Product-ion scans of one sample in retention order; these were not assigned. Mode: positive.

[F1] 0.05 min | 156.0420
66.0772 19
72.0527 19
72.9379 280
73.8968 21
74.0971 176
90.9482 97
108.9589 29
113.9640 384
115.9646 39
130.0629 122
131.9745 324
135.1005 23
137.1712 24
156.0422 999

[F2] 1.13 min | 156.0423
72.9379 396
74.0972 174
77.0736 40
90.9482 139
104.0450 42
110.0716 66
113.9641 410
115.9644 55
126.9722 41
130.0636 125
131.9744 307
146.0605 44
156.0423 999

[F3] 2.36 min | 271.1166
51.0198 52
57.9954 73
70.0658 122
84.0814 89
86.0972 185
205.1542 78
248.0229 74
266.0328 112
271.1168 999

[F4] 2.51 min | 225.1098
70.0660 110
107.1004 34
120.0819 42
179.1185 91
183.1167 37
197.0977 56
225.1093 999

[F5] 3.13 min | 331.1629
69.0712 77
70.0662 88
81.0708 82
95.0861 80
107.0863 86
121.1016 87
126.0617 63
145.1016 94
183.1170 58
187.2302 71
294.7415 68
295.2059 156
313.2162 180
331.1625 999

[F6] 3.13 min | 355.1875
83.0863 41
86.0973 59
126.0916 124
136.0764 42
196.0970 999
197.1004 43
198.0763 142
212.0920 100
355.1848 52

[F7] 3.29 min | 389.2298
86.0972 108
142.9772 62
316.7577 73
389.2301 999

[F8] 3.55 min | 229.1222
70.0659 999
95.9375 48
99.9385 51
105.0338 164
108.0116 51
175.9422 63
186.0448 81
211.1115 543
211.1446 52
212.1145 66
225.0484 53
229.1225 995

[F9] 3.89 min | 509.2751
144.0808 311
168.1015 133
180.1020 999
181.1057 46
217.0978 109
293.1866 65
305.1865 45

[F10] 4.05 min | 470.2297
136.9529 59
345.1447 999
415.4792 81

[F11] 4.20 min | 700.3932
51.9299 64
51.9630 55
62.9694 60
70.0659 458
86.0972 90
116.0710 115
213.1233 999
261.1478 168
445.3690 103
567.8003 104

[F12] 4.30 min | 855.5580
429.2315 47
431.2776 163
447.2724 999
448.2769 178
465.2498 66
515.5146 50

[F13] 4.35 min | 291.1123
289.0970 999
291.1127 775

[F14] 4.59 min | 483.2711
75.0270 172
91.9079 35
92.0535 28
98.0967 22
119.0294 25
145.1009 29
205.1835 25
250.2824 28
310.9976 27
405.8621 28
412.2892 27
446.3064 33
483.2657 999

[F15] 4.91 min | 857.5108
91.9072 63
120.8995 63
172.9859 73
305.6747 67
353.2482 103
408.1374 66
433.2337 72
451.2430 999
452.2487 143
678.2065 87
693.9084 76
694.5546 66

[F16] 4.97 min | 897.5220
80.9485 999
431.2774 48
453.2611 195
489.2349 406
490.2372 55

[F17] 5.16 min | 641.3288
212.0658 310
224.0659 999
315.1680 201
337.1498 690
338.1526 43
349.1498 96

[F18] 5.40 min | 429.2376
81.0704 149
107.0860 148
109.1018 204
119.0864 127
121.1015 130
133.1015 129
145.1003 145
161.1320 125
287.2023 186
393.2741 114
411.2267 125
411.2848 146
411.3323 157
429.2388 999

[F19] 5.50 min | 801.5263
150.0909 50
370.1430 47
411.2509 999
412.2539 317
413.2662 836
414.2675 102

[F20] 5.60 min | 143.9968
56.9656 118
79.0185 492
84.9603 999
88.0238 465
97.0080 86
102.9707 173
120.0238 58
120.9810 138
121.9662 219
122.0195 911
128.0621 66
134.0126 60

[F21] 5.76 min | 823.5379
395.2297 42
413.2365 394
414.2388 49
431.2470 599
432.2484 54
447.2424 119
448.2452 105
449.2572 999
450.2591 98
467.2679 273

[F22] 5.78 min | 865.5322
80.9485 999
82.9455 73
437.2636 147
473.2402 352
473.3229 155
474.2423 45

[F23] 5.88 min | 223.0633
56.9656 999
91.1078 404
93.0706 398
223.0644 518

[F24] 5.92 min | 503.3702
102.0396 57
199.1474 58
234.1604 48
348.0757 69
439.2948 126
503.3722 999

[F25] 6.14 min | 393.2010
229.1177 584
256.0545 34
269.2072 30
393.2012 999

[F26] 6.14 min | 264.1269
56.9656 126
223.0984 57
241.1111 999
241.1358 49
242.1155 94
259.1217 893
260.1258 75
264.1284 68

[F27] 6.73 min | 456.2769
80.9485 999
157.8137 49
165.0531 69
165.0903 60
173.0245 56
184.0642 59
217.8079 51
218.0454 311
348.2422 59
415.2557 124
433.2632 500
451.2735 447

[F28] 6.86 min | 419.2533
59.9841 54
82.0165 56
90.9778 60
165.0553 122
228.8812 67
267.7982 68
267.8305 70
401.2687 105
419.2533 999

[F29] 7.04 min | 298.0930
64.0900 39
124.1583 42
172.2153 44
173.1358 76
268.0464 147
283.0700 206
298.0926 999

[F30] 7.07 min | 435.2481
122.0050 41
160.8245 38
163.0753 38
165.0909 61
260.1018 43
271.1645 79
299.1961 111
322.7987 38
381.0993 37
435.2482 999

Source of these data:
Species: Rattus norvegicus
MS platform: Q Exactive
Study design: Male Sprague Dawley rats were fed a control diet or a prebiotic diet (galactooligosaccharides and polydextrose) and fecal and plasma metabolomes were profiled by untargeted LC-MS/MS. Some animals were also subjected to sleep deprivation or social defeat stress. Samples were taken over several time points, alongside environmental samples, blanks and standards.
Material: feces
Strain: Sprague Dawley
Extract: methanol-water methanol-water (1:1)
Latitude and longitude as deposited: 42.06 N, 87.67 W
Time: time point 4
Method: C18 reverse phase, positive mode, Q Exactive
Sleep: ad libitum
Treatment: control diet
Project: ONR Primary - Stool and Plasma
